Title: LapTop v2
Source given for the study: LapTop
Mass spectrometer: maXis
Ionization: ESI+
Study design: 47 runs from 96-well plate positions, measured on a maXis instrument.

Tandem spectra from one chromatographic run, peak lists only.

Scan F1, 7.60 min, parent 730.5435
[62.006, 853]
[227.128, 1111]
[305.148, 1072]
[453.242, 1111]
[483.365, 1601]
[521.397, 917]
[527.392, 917]
[603.441, 1369]
[647.479, 2597]
[661.363, 2003]
[665.507, 1033]
[683.447, 1214]
[693.439, 917]
[727.476, 1821]
[727.547, 1485]
[727.960, 1202]
[728.498, 9999]
[728.997, 8822]

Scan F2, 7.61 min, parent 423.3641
[56.025, 5360]
[73.912, 6427]
[91.057, 7618]
[107.083, 5237]
[119.088, 9647]
[121.066, 5715]
[135.039, 5478]
[147.111, 5597]
[159.116, 8215]
[161.100, 5478]
[171.116, 6669]
[183.119, 5237]
[187.109, 5597]
[205.193, 5118]
[228.178, 5953]
[235.140, 6071]
[408.346, 5118]
[421.351, 9999]

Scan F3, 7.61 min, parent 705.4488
[142.939, 969]
[239.090, 854]
[250.223, 822]
[283.116, 759]
[309.137, 1159]
[331.171, 843]
[377.224, 801]
[401.219, 896]
[402.243, 1096]
[463.343, 812]
[505.340, 738]
[585.432, 3562]
[586.441, 1634]
[587.426, 896]
[601.427, 1085]
[625.429, 1096]
[702.481, 769]
[703.495, 9999]

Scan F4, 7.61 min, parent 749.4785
[142.938, 2121]
[239.085, 1542]
[239.117, 1518]
[249.113, 1856]
[265.109, 2096]
[305.130, 1566]
[505.352, 2048]
[506.349, 1735]
[629.461, 9999]
[630.465, 2312]
[679.416, 1614]
[733.494, 1566]
[745.507, 1975]
[745.522, 1808]
[746.511, 1856]
[746.547, 2650]
[747.509, 4241]
[749.475, 8940]

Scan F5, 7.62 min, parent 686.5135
[210.122, 2500]
[267.234, 2545]
[277.217, 2637]
[391.219, 2589]
[485.334, 2545]
[501.250, 2863]
[505.335, 3136]
[603.436, 8681]
[603.479, 2818]
[608.383, 2545]
[621.073, 2500]
[679.454, 2637]
[683.484, 8815]
[683.578, 3136]
[684.260, 2589]
[684.441, 4544]
[684.473, 9999]
[684.947, 3771]

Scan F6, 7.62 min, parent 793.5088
[184.074, 7789]
[239.090, 3373]
[239.182, 3373]
[247.141, 3663]
[281.206, 3199]
[305.165, 4709]
[309.131, 4825]
[315.182, 3199]
[321.200, 3431]
[363.211, 3431]
[366.142, 4069]
[387.243, 3953]
[423.309, 3663]
[629.469, 3663]
[673.482, 9999]
[674.491, 7905]
[791.485, 9883]
[791.549, 8717]

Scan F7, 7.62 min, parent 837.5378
[189.070, 5042]
[261.226, 5042]
[285.148, 4960]
[357.252, 4639]
[365.137, 5360]
[427.235, 6001]
[511.259, 4801]
[535.367, 4639]
[669.436, 5442]
[686.481, 4481]
[717.515, 9999]
[718.511, 6404]
[777.459, 4481]
[803.441, 4722]
[833.578, 5442]
[834.552, 5360]
[834.603, 9920]
[835.571, 8003]

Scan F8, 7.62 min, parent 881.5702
[91.056, 2230]
[128.950, 2043]
[182.108, 2118]
[201.109, 2155]
[261.117, 2304]
[293.932, 2379]
[305.140, 2786]
[355.135, 2192]
[363.246, 2676]
[438.341, 2451]
[441.363, 4049]
[494.356, 2118]
[564.369, 2118]
[761.534, 3084]
[763.549, 2526]
[801.103, 2118]
[878.608, 2155]
[879.605, 9999]

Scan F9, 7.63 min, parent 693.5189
[97.104, 2239]
[107.085, 2637]
[125.097, 2239]
[171.102, 2065]
[209.077, 3855]
[211.096, 9152]
[227.130, 6741]
[401.224, 1767]
[437.217, 5398]
[438.214, 2860]
[483.361, 2313]
[505.348, 9999]
[506.350, 2711]
[549.370, 1966]
[664.433, 3906]
[664.936, 1816]
[690.501, 3160]
[691.459, 8132]

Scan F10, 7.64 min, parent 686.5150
[380.319, 3273]
[385.265, 3333]
[389.314, 3990]
[415.217, 3333]
[573.376, 3512]
[581.658, 3632]
[615.456, 7263]
[619.438, 3811]
[651.296, 3333]
[651.453, 3273]
[667.426, 3512]
[673.506, 3990]
[683.456, 9999]
[683.491, 6308]
[683.969, 6427]
[684.391, 4226]
[684.445, 8273]
[684.488, 6427]

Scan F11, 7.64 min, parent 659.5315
[123.112, 4485]
[142.935, 5736]
[185.137, 4045]
[205.083, 5810]
[240.238, 3825]
[242.283, 4559]
[317.165, 7868]
[338.163, 4265]
[349.194, 3899]
[360.972, 4045]
[375.200, 4782]
[393.196, 3899]
[417.260, 4119]
[498.872, 4045]
[507.369, 4633]
[541.414, 5444]
[657.443, 8238]
[657.483, 9999]

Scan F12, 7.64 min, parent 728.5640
[127.149, 4125]
[161.102, 3916]
[164.920, 3776]
[227.127, 7409]
[346.160, 4684]
[405.219, 4893]
[514.674, 3846]
[583.313, 3846]
[593.826, 4125]
[615.435, 4474]
[664.429, 4404]
[664.945, 5172]
[692.968, 5521]
[725.496, 9999]
[725.583, 8596]
[726.470, 6293]
[726.505, 7692]
[726.595, 4404]

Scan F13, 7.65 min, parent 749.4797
[179.107, 2590]
[203.091, 2307]
[349.199, 4411]
[349.277, 2550]
[371.134, 2915]
[377.242, 3642]
[415.288, 2307]
[444.348, 2550]
[475.303, 2671]
[533.378, 2550]
[629.461, 4046]
[630.466, 3035]
[664.937, 2631]
[745.475, 2996]
[745.513, 5953]
[746.524, 2833]
[747.471, 9999]
[747.623, 3523]

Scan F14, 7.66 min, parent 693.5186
[125.097, 1971]
[171.098, 3767]
[211.094, 6246]
[227.132, 1710]
[228.127, 1131]
[249.112, 1203]
[349.210, 1203]
[437.215, 6493]
[438.225, 1188]
[483.376, 1725]
[497.380, 1173]
[505.348, 9999]
[506.356, 3811]
[507.367, 1131]
[664.432, 1493]
[689.498, 1406]
[690.456, 1594]
[691.480, 3969]

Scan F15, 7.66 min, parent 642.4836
[134.105, 2596]
[209.075, 3405]
[249.948, 2810]
[317.173, 9999]
[349.271, 3575]
[371.230, 2596]
[477.319, 2723]
[482.902, 2511]
[605.388, 3532]
[606.507, 2596]
[638.905, 3448]
[639.419, 4723]
[639.456, 3278]
[639.472, 3233]
[640.381, 2979]
[640.423, 4554]
[640.464, 6382]
[640.918, 3022]

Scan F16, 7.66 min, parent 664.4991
[151.082, 2420]
[184.068, 2103]
[226.950, 2222]
[247.248, 2142]
[333.156, 2062]
[351.212, 2142]
[393.016, 2459]
[407.246, 3213]
[626.912, 2142]
[645.474, 2103]
[647.443, 2936]
[661.251, 2103]
[661.364, 3690]
[661.461, 9999]
[662.332, 2420]
[662.451, 7857]
[662.539, 2181]
[662.944, 2341]

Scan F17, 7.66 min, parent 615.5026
[100.950, 4479]
[119.086, 4801]
[149.108, 3839]
[174.132, 4240]
[223.143, 4320]
[247.242, 4078]
[273.185, 3998]
[277.137, 4161]
[311.149, 4240]
[343.202, 4960]
[347.220, 6080]
[359.214, 4161]
[415.293, 6080]
[463.380, 4078]
[488.292, 4078]
[535.875, 4399]
[549.369, 4801]
[613.438, 9999]

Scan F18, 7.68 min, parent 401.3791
[95.086, 6432]
[105.071, 9873]
[107.085, 7261]
[117.070, 6264]
[129.068, 5684]
[145.102, 5021]
[157.104, 9290]
[159.075, 5144]
[159.118, 9086]
[161.096, 5102]
[171.120, 6966]
[175.114, 9999]
[176.116, 5972]
[183.113, 5891]
[271.200, 4438]
[323.269, 4522]
[365.322, 5891]
[383.331, 9873]

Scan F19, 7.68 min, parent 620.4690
[184.070, 1683]
[223.094, 2123]
[243.181, 1830]
[251.117, 1903]
[278.734, 1439]
[361.196, 1757]
[365.132, 1586]
[375.213, 1659]
[415.280, 2878]
[416.281, 1805]
[473.336, 1415]
[483.265, 1805]
[483.772, 1586]
[617.436, 9999]
[617.540, 1976]
[618.433, 6929]
[618.517, 1513]
[618.896, 1951]

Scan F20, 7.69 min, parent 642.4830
[171.122, 2779]
[280.161, 3319]
[317.170, 9999]
[318.177, 3982]
[335.221, 3112]
[347.221, 3153]
[349.267, 3401]
[472.264, 2820]
[477.328, 3568]
[501.348, 3401]
[523.309, 3442]
[599.412, 3071]
[623.386, 3360]
[639.376, 4730]
[639.446, 3235]
[640.420, 5308]
[640.458, 4563]
[640.935, 3816]

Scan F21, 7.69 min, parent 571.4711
[120.090, 3312]
[162.100, 3006]
[181.050, 5827]
[194.094, 3006]
[202.089, 3067]
[231.093, 3006]
[235.055, 3558]
[235.141, 3250]
[317.176, 5889]
[319.186, 9999]
[365.273, 3803]
[385.358, 3497]
[460.301, 3191]
[517.348, 3987]
[538.280, 3250]
[549.424, 3129]
[568.391, 4110]
[569.394, 6747]

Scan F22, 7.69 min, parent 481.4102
[95.086, 4028]
[127.041, 3654]
[140.152, 3431]
[158.102, 4327]
[163.066, 3805]
[213.154, 3805]
[215.054, 3431]
[238.132, 3505]
[265.075, 3358]
[310.107, 3654]
[378.932, 3431]
[379.261, 3581]
[395.269, 3358]
[415.283, 4251]
[423.320, 4251]
[454.385, 3805]
[478.319, 4773]
[479.344, 9999]

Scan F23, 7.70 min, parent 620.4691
[121.101, 1755]
[122.066, 1784]
[147.120, 2662]
[263.124, 1842]
[267.152, 2486]
[291.201, 1872]
[319.179, 2135]
[362.155, 1784]
[363.253, 2077]
[397.383, 2077]
[550.374, 1872]
[599.425, 1989]
[617.442, 9999]
[617.912, 1901]
[618.432, 7924]
[618.482, 4094]
[618.537, 1813]
[618.912, 2749]

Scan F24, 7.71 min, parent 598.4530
[203.060, 4028]
[226.957, 4243]
[234.134, 3956]
[265.227, 4387]
[275.169, 6112]
[313.235, 6184]
[317.174, 5035]
[320.213, 3956]
[362.268, 4100]
[379.249, 4171]
[503.341, 4100]
[533.385, 4820]
[561.366, 4964]
[565.470, 5610]
[595.342, 5179]
[595.413, 9999]
[596.415, 7051]
[596.455, 5681]

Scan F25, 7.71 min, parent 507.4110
[151.083, 3740]
[217.203, 4555]
[218.144, 3658]
[223.095, 3740]
[235.216, 3414]
[249.134, 4309]
[249.159, 3822]
[250.155, 6505]
[251.127, 8946]
[283.150, 5124]
[313.281, 4227]
[413.931, 3578]
[443.351, 3658]
[448.398, 4145]
[467.358, 3578]
[487.333, 3578]
[505.352, 9999]
[505.405, 5202]

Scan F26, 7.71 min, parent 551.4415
[95.086, 1117]
[151.103, 961]
[180.043, 1196]
[199.090, 1019]
[209.079, 2510]
[210.083, 1078]
[211.092, 2529]
[221.118, 980]
[243.144, 1098]
[307.256, 961]
[341.297, 1215]
[415.258, 961]
[415.288, 1196]
[428.113, 961]
[447.282, 961]
[463.081, 1176]
[491.336, 961]
[549.377, 9999]

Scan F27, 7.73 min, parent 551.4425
[200.056, 1290]
[207.112, 1340]
[209.076, 3373]
[211.094, 3572]
[249.218, 1439]
[267.120, 3324]
[286.189, 1340]
[303.142, 1538]
[326.294, 1340]
[331.201, 1538]
[342.324, 1662]
[373.073, 1315]
[378.354, 1315]
[383.201, 1488]
[548.398, 3300]
[549.189, 1538]
[549.268, 1414]
[549.375, 9999]

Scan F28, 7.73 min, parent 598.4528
[151.107, 3766]
[159.131, 3506]
[226.140, 3506]
[227.944, 3571]
[239.172, 3441]
[249.105, 3571]
[315.194, 4869]
[333.161, 3961]
[343.215, 3961]
[402.181, 4221]
[413.267, 3506]
[486.319, 3571]
[491.304, 3571]
[531.408, 3506]
[553.372, 4674]
[595.411, 9999]
[596.064, 3831]
[596.426, 7402]

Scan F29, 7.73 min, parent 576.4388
[101.968, 1101]
[151.115, 1255]
[172.103, 1321]
[193.089, 1167]
[233.077, 2554]
[289.106, 2664]
[299.153, 1123]
[307.189, 1123]
[317.166, 1805]
[385.349, 1255]
[506.345, 1123]
[507.367, 3127]
[531.444, 1145]
[552.035, 1255]
[559.451, 1277]
[572.508, 1189]
[573.378, 9028]
[574.373, 9999]

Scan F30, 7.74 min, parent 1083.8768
[135.097, 2195]
[138.030, 2357]
[158.965, 4674]
[373.193, 2398]
[417.218, 2846]
[457.313, 2357]
[468.196, 2886]
[551.388, 9999]
[552.394, 4552]
[560.385, 2601]
[561.391, 3741]
[573.376, 2683]
[575.815, 2398]
[603.491, 2317]
[633.440, 3130]
[712.798, 2235]
[1081.700, 4593]
[1081.751, 4389]

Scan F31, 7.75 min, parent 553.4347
[211.098, 508]
[212.098, 298]
[267.118, 346]
[301.174, 279]
[341.313, 352]
[550.377, 578]
[550.704, 289]
[551.390, 9999]
[551.624, 362]

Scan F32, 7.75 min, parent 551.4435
[138.102, 3887]
[234.213, 2453]
[235.139, 2778]
[241.036, 2453]
[269.244, 2591]
[393.270, 2685]
[432.994, 3424]
[502.363, 2500]
[505.379, 3101]
[517.120, 2916]
[519.171, 3009]
[524.950, 2778]
[531.242, 2823]
[531.339, 2731]
[546.370, 2546]
[548.398, 3332]
[549.254, 2453]
[549.380, 9999]

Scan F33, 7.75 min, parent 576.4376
[159.114, 2446]
[161.096, 2319]
[173.101, 2446]
[187.153, 2278]
[211.094, 4726]
[245.225, 3207]
[249.102, 2616]
[292.752, 2278]
[317.167, 3207]
[366.135, 2404]
[485.372, 2319]
[517.356, 2319]
[519.352, 2489]
[537.360, 2616]
[539.367, 2699]
[573.378, 8987]
[574.383, 7211]
[574.428, 9999]

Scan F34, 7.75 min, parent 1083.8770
[177.021, 5701]
[189.086, 5176]
[221.159, 5439]
[329.174, 5874]
[333.150, 5349]
[411.337, 5349]
[551.393, 6140]
[558.371, 5439]
[560.386, 6051]
[561.424, 5262]
[573.427, 6753]
[587.433, 5964]
[588.441, 7717]
[590.392, 9999]
[591.415, 6487]
[1027.724, 5176]
[1074.123, 5874]
[1081.727, 7451]

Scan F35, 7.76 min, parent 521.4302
[105.073, 1624]
[111.049, 1526]
[157.133, 2143]
[165.093, 1559]
[197.075, 1559]
[210.119, 3539]
[225.103, 1591]
[243.053, 1721]
[247.250, 1559]
[265.142, 3896]
[287.203, 1656]
[313.281, 1559]
[314.273, 1721]
[315.268, 1753]
[354.779, 1559]
[378.915, 1526]
[447.290, 1721]
[519.370, 9999]

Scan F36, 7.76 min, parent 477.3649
[96.069, 5190]
[126.063, 3867]
[135.044, 4057]
[153.055, 9999]
[162.984, 4621]
[171.065, 6982]
[217.123, 4433]
[219.058, 4621]
[221.111, 5190]
[235.868, 4812]
[263.235, 3962]
[300.358, 4528]
[305.172, 8774]
[412.931, 6132]
[417.288, 7358]
[439.327, 4245]
[472.889, 4150]
[475.351, 6225]

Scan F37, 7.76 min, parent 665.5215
[119.083, 1111]
[121.118, 1090]
[125.098, 1517]
[210.084, 1175]
[211.094, 2863]
[301.182, 1196]
[351.211, 1410]
[406.459, 1261]
[407.235, 1581]
[409.201, 1773]
[423.312, 1303]
[477.349, 1431]
[538.837, 1175]
[550.014, 1175]
[598.932, 1111]
[662.469, 2201]
[662.906, 1132]
[663.474, 9999]

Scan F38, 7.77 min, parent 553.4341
[550.364, 2042]
[551.392, 9999]

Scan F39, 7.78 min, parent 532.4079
[195.099, 7534]
[219.149, 4535]
[221.114, 6076]
[226.955, 3767]
[228.134, 5768]
[251.120, 5690]
[278.140, 5690]
[307.239, 3767]
[314.243, 3921]
[329.244, 5846]
[339.296, 3999]
[431.342, 4151]
[460.292, 3921]
[463.395, 4229]
[493.371, 4229]
[517.386, 4305]
[529.376, 8072]
[530.394, 9999]

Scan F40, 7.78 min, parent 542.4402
[105.065, 3474]
[115.106, 5670]
[129.902, 3416]
[173.155, 7499]
[215.147, 3720]
[232.199, 4514]
[244.131, 3597]
[317.173, 9999]
[350.258, 3474]
[371.238, 4757]
[430.269, 4025]
[470.916, 3536]
[475.331, 4938]
[483.387, 4634]
[501.402, 3659]
[511.858, 4880]
[539.390, 6709]
[540.393, 5854]

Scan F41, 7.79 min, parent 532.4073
[147.118, 4264]
[210.117, 4107]
[222.158, 7128]
[251.125, 5271]
[276.197, 4107]
[361.241, 4107]
[365.041, 5271]
[377.169, 4264]
[400.366, 5346]
[447.351, 5271]
[465.368, 8528]
[473.436, 4107]
[514.760, 4264]
[515.356, 4960]
[517.371, 4807]
[529.239, 6356]
[529.337, 7207]
[529.375, 9999]

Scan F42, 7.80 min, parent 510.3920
[117.070, 3184]
[124.087, 2836]
[149.134, 2985]
[193.095, 2437]
[231.135, 3085]
[233.111, 2487]
[275.164, 2437]
[337.113, 2437]
[443.313, 2737]
[444.919, 3184]
[451.969, 2787]
[467.353, 7711]
[468.354, 3532]
[495.552, 2586]
[507.360, 9999]
[507.430, 2687]
[507.750, 2487]
[508.379, 9057]

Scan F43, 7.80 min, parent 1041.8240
[95.086, 3773]
[212.145, 3640]
[226.951, 8871]
[235.131, 3906]
[279.159, 3576]
[403.246, 4436]
[417.069, 3841]
[532.419, 3906]
[566.896, 5363]
[573.393, 9401]
[576.410, 4238]
[577.415, 4636]
[579.428, 3640]
[587.398, 4436]
[589.385, 4568]
[1037.634, 5098]
[1039.700, 9999]
[1039.749, 9006]

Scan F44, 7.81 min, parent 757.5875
[147.811, 515]
[226.954, 618]
[365.136, 9999]
[366.143, 3503]
[367.140, 752]
[375.241, 531]
[413.271, 927]
[489.366, 808]
[519.359, 666]
[520.393, 539]
[580.535, 586]
[687.433, 745]
[688.443, 792]
[753.473, 800]
[754.523, 1086]
[754.560, 1236]
[755.522, 1371]
[755.702, 578]

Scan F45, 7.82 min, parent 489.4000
[100.073, 323]
[107.087, 349]
[119.098, 343]
[131.058, 459]
[135.081, 317]
[135.100, 375]
[144.119, 291]
[185.018, 356]
[196.779, 310]
[225.952, 323]
[233.116, 9999]
[234.119, 2290]
[235.126, 317]
[237.132, 298]
[279.246, 304]
[345.204, 298]
[375.175, 330]
[450.346, 317]

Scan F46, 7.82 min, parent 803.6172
[171.005, 237]
[189.016, 458]
[233.110, 268]
[301.140, 1505]
[413.266, 9999]
[414.269, 3000]
[415.270, 483]
[429.271, 224]
[801.561, 322]

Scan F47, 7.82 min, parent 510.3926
[96.093, 1084]
[157.101, 1791]
[163.112, 1393]
[226.251, 1238]
[234.296, 1084]
[239.176, 1062]
[340.345, 1040]
[402.146, 1128]
[443.318, 2146]
[467.350, 9999]
[468.355, 5133]
[469.347, 1615]
[473.258, 1283]
[497.736, 1040]
[501.305, 1173]
[507.377, 1040]
[507.831, 1393]
[508.366, 2588]

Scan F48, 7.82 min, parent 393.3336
[64.999, 475]
[92.992, 556]
[95.939, 455]
[105.071, 526]
[112.861, 556]
[121.030, 768]
[122.033, 455]
[142.082, 435]
[147.137, 597]
[149.023, 9999]
[150.027, 2306]
[157.104, 384]
[167.036, 404]
[173.130, 495]
[281.173, 435]
[308.181, 394]
[391.208, 404]
[391.286, 394]

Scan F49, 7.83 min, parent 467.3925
[95.080, 3268]
[109.100, 3201]
[122.108, 2934]
[133.995, 2934]
[155.064, 2468]
[158.971, 4668]
[173.128, 2201]
[213.825, 2267]
[215.101, 2134]
[239.108, 2668]
[260.982, 1933]
[361.274, 2867]
[409.220, 2800]
[429.283, 2334]
[448.361, 2468]
[464.367, 2201]
[464.873, 2800]
[465.364, 9999]

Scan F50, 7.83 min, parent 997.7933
[357.091, 2869]
[383.335, 3542]
[388.898, 2735]
[429.291, 4257]
[467.351, 5291]
[468.343, 3317]
[477.339, 2869]
[489.356, 3453]
[501.296, 3809]
[531.357, 3765]
[531.409, 2869]
[533.382, 9999]
[537.374, 3138]
[551.369, 4797]
[563.774, 2690]
[617.392, 2913]
[716.470, 3183]
[995.685, 2735]

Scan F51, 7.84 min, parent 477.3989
[107.080, 7240]
[109.067, 8449]
[119.085, 9309]
[177.083, 8790]
[185.013, 8100]
[252.106, 7410]
[253.070, 8790]
[255.175, 8790]
[267.174, 7755]
[267.863, 7410]
[274.175, 7584]
[323.185, 7584]
[353.885, 8100]
[385.022, 7410]
[387.406, 8619]
[407.315, 9999]
[444.210, 7584]
[456.337, 8790]

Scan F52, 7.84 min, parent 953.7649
[232.773, 2436]
[233.116, 5939]
[429.290, 2989]
[431.317, 2547]
[477.356, 8449]
[478.364, 3578]
[489.354, 9999]
[490.354, 2472]
[491.364, 3100]
[497.355, 3358]
[498.366, 2250]
[500.299, 2472]
[501.365, 3172]
[555.861, 2436]
[652.340, 2325]
[949.681, 2325]
[950.776, 2583]
[951.608, 2361]

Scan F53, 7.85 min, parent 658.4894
[201.130, 4412]
[228.136, 7763]
[246.152, 4294]
[256.137, 4234]
[267.155, 4059]
[274.144, 4939]
[292.150, 6000]
[317.172, 6057]
[405.224, 4469]
[407.235, 5056]
[427.267, 4059]
[486.279, 6470]
[546.320, 6940]
[598.419, 5761]
[599.446, 4294]
[600.410, 4529]
[655.475, 9999]
[656.474, 6762]

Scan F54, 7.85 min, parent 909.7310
[233.113, 3400]
[268.153, 2950]
[344.226, 3300]
[477.341, 3250]
[489.349, 3300]
[489.368, 2950]
[521.366, 3600]
[589.383, 3450]
[593.392, 2850]
[615.419, 3100]
[629.389, 3400]
[797.568, 3350]
[900.867, 2900]
[905.563, 3400]
[905.646, 9999]
[906.575, 3150]
[906.686, 3850]
[907.600, 4900]

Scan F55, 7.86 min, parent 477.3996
[51.068, 9040]
[62.968, 7885]
[91.050, 7693]
[105.071, 7502]
[135.082, 7885]
[169.049, 7693]
[192.084, 9615]
[227.794, 9424]
[233.142, 9615]
[237.858, 7502]
[253.044, 9999]
[262.159, 7305]
[313.277, 8460]
[319.140, 7885]
[340.935, 8077]
[417.373, 7502]
[430.334, 8269]
[446.333, 8269]

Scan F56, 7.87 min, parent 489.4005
[53.957, 635]
[133.062, 506]
[149.015, 571]
[156.949, 493]
[187.937, 584]
[201.118, 726]
[203.068, 480]
[233.115, 9999]
[234.120, 1543]
[235.132, 804]
[236.131, 610]
[249.140, 791]
[298.999, 519]
[319.189, 532]
[437.512, 674]
[483.775, 622]
[487.371, 1167]
[487.465, 713]

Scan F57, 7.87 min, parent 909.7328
[119.870, 5234]
[202.986, 4954]
[209.057, 5234]
[233.113, 6917]
[345.252, 5234]
[351.215, 5890]
[369.241, 5140]
[489.358, 9347]
[496.303, 5420]
[528.355, 5234]
[572.390, 6542]
[627.378, 5701]
[629.407, 7103]
[661.408, 4859]
[835.545, 5515]
[905.596, 7292]
[906.610, 5890]
[907.641, 9999]

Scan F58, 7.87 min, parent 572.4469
[175.164, 3408]
[176.115, 4204]
[202.124, 8523]
[248.132, 9999]
[249.137, 3466]
[266.136, 6533]
[276.934, 3408]
[289.115, 3920]
[317.170, 9263]
[319.191, 6533]
[330.140, 3807]
[400.238, 3579]
[401.258, 3524]
[460.265, 3694]
[461.268, 4149]
[512.373, 9148]
[513.363, 3750]
[570.448, 3807]

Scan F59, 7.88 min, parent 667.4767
[243.085, 851]
[253.164, 785]
[317.188, 812]
[341.205, 746]
[353.230, 1335]
[357.197, 733]
[410.251, 877]
[415.211, 1047]
[523.390, 798]
[550.307, 759]
[599.428, 9999]
[600.426, 5053]
[601.431, 929]
[621.407, 1793]
[622.411, 877]
[664.487, 3022]
[665.493, 4580]
[667.472, 1427]

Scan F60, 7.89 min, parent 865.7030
[145.111, 5087]
[207.072, 4912]
[226.948, 5087]
[233.110, 6553]
[246.220, 5171]
[265.962, 4828]
[293.223, 5087]
[327.143, 4828]
[347.224, 4828]
[421.968, 4657]
[423.264, 6119]
[477.350, 5087]
[503.814, 5000]
[585.370, 5258]
[804.513, 4912]
[863.142, 8621]
[863.179, 5000]
[863.584, 9999]
